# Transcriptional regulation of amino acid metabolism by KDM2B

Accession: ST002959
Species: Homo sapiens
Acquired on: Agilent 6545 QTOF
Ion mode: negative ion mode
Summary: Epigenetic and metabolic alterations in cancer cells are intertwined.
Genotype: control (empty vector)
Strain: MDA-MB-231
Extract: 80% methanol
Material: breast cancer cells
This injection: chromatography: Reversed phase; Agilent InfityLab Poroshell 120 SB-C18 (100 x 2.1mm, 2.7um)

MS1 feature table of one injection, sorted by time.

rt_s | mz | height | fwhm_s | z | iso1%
181 | 409.8970 | 5.8e4 | 5 | - | -
182 | 460.1138 | 1.1e5 | 3 | 1 | 22
182 | 363.0474 | 8.1e4 | 4 | 1 | 16
182 | 682.1270 | 6.3e4 | 10 | 1 | 36
182 | 532.1468 | 5.2e4 | 4 | - | -
182 | 667.1712 | 4.3e4 | 7 | 1 | 28
183 | 281.0444 | 3.0e5 | 5 | - | -
183 | 317.0424 | 1.8e5 | 5 | - | -
183 | 307.0132 | 1.3e5 | 4 | - | -
183 | 171.0400 | 8.7e4 | 5 | - | -
183 | 333.0169 | 7.4e4 | 5 | - | -
183 | 275.0510 | 6.8e4 | 4 | - | -
183 | 376.0667 | 6.6e4 | 4 | - | -
183 | 257.0408 | 5.8e4 | 4 | - | -
183 | 686.0984 | 5.6e4 | 6 | 1 | 24
183 | 475.1263 | 4.9e4 | 4 | - | -
183 | 309.0104 | 4.8e4 | 5 | - | -
183 | 265.0499 | 4.1e4 | 4 | - | -
183 | 347.0320 | 1.6e5 | 5 | 1 | 11
183 | 464.0778 | 9.9e4 | 4 | 1 | 13
183 | 271.0370 | 7.0e4 | 4 | - | -
183 | 94.9935 | 6.3e4 | 5 | - | -
183 | 521.1002 | 3.8e4 | 4 | - | -
183 | 297.0396 | 3.6e4 | 4 | - | -
184 | 489.1294 | 7.4e4 | 5 | 1 | 18
184 | 187.1081 | 7.0e4 | 5 | - | -
184 | 449.1053 | 6.4e4 | 5 | - | -
184 | 321.9909 | 4.3e4 | 5 | - | -
184 | 160.0605 | 1.6e5 | 5 | - | -
184 | 306.0268 | 1.2e5 | 5 | - | -
184 | 240.0181 | 7.5e4 | 5 | - | -
184 | 255.0293 | 6.2e4 | 6 | - | -
185 | 352.8749 | 3.0e5 | 7 | 1 | 9
185 | 228.0099 | 2.1e5 | 5 | 1 | 7
185 | 218.0297 | 1.9e5 | 5 | - | -
185 | 290.0102 | 1.8e5 | 5 | - | -
185 | 296.0254 | 1.5e5 | 5 | - | -
185 | 407.0570 | 1.4e5 | 4 | 1 | 15
185 | 208.0274 | 1.1e5 | 5 | - | -
185 | 356.8694 | 1.0e5 | 7 | - | -
185 | 276.0355 | 9.9e4 | 6 | - | -
185 | 251.9888 | 9.1e4 | 4 | - | -
185 | 580.0310 | 7.0e4 | 68 | - | -
185 | 245.1141 | 5.8e4 | 5 | 1 | 24
185 | 222.0071 | 5.8e4 | 4 | - | -
185 | 217.0330 | 5.1e4 | 6 | - | -
186 | 316.8979 | 1.8e5 | 7 | 1 | 8
186 | 174.0761 | 1.3e5 | 3 | - | -
186 | 190.0008 | 1.1e5 | 60 | - | -
186 | 451.5934 | 4.2e4 | 4 | 2 | 33
186 | 84.9496 | 4.2e4 | 26 | - | -
186 | 291.9586 | 3.5e4 | 6 | - | -
187 | 137.0266 | 5.4e4 | 3 | - | -
187 | 540.1507 | 3.9e4 | 6 | 1 | 21
188 | 360.0868 | 2.6e5 | 4 | 1 | 16
189 | 373.0995 | 1.4e5 | 4 | 1 | 15
189 | 222.0434 | 1.2e5 | 4 | - | -
189 | 428.2157 | 4.4e4 | 4 | 1 | 21
189 | 251.1038 | 1.3e5 | 4 | - | -
189 | 198.9355 | 1.1e5 | 73 | - | -
189 | 237.0918 | 1.0e5 | 4 | - | -
190 | 88.0025 | 5.8e4 | 123 | - | -
190 | 442.0178 | 4.3e4 | 71 | - | -
190 | 371.1935 | 3.6e4 | 5 | 1 | 25
191 | 94.9235 | 8.0e4 | 15 | - | -
191 | 235.9259 | 6.5e4 | 58 | - | -
192 | 418.0926 | 8.8e4 | 4 | 1 | 18
192 | 164.9264 | 8.5e4 | 4 | - | -
192 | 127.0388 | 4.2e4 | 6 | - | -
192 | 213.8885 | 3.6e4 | 40 | - | -
192 | 158.0133 | 1.0e5 | 67 | - | -
192 | 205.8391 | 5.5e4 | 40 | - | -
193 | 207.8361 | 5.1e4 | 39 | - | -
194 | 142.0497 | 2.5e5 | 5 | - | -
195 | 467.0911 | 5.0e4 | 4 | 1 | 18
195 | 396.0543 | 1.1e5 | 5 | 1 | 13
195 | 405.1455 | 3.8e4 | 4 | - | -
195 | 326.1355 | 3.7e4 | 21 | 1 | 22
196 | 308.1252 | 2.8e5 | 3 | 1 | 14
196 | 200.0557 | 2.2e5 | 5 | 1 | 8
196 | 328.0456 | 1.7e5 | 4 | 1 | 12
196 | 485.0965 | 1.3e5 | 13 | 2 | 37
196 | 130.0497 | 1.2e5 | 10 | - | -
197 | 187.1080 | 3.2e5 | 4 | - | -
197 | 306.0763 | 9.1e4 | 25 | 1 | 12
197 | 99.0073 | 4.9e4 | 4 | - | -
197 | 519.0836 | 1.4e5 | 5 | 1 | 16
197 | 113.9875 | 4.5e4 | 27 | - | -
198 | 477.1664 | 4.0e4 | 4 | 1 | 27
200 | 220.0823 | 3.9e4 | 5 | - | -
201 | 216.0869 | 3.2e5 | 4 | 1 | 10
201 | 281.1142 | 3.6e4 | 4 | 1 | 23
201 | 251.1039 | 1.4e5 | 4 | - | -
202 | 211.0720 | 5.0e4 | 4 | - | -
203 | 180.0657 | 6.4e4 | 5 | - | -
203 | 135.0093 | 4.5e4 | 4 | - | -
204 | 593.1345 | 9.0e4 | 5 | 1 | 25
204 | 202.1078 | 8.6e4 | 4 | - | -
205 | 222.0400 | 2.0e5 | 4 | 1 | 14
205 | 576.1058 | 6.8e4 | 4 | 1 | 17
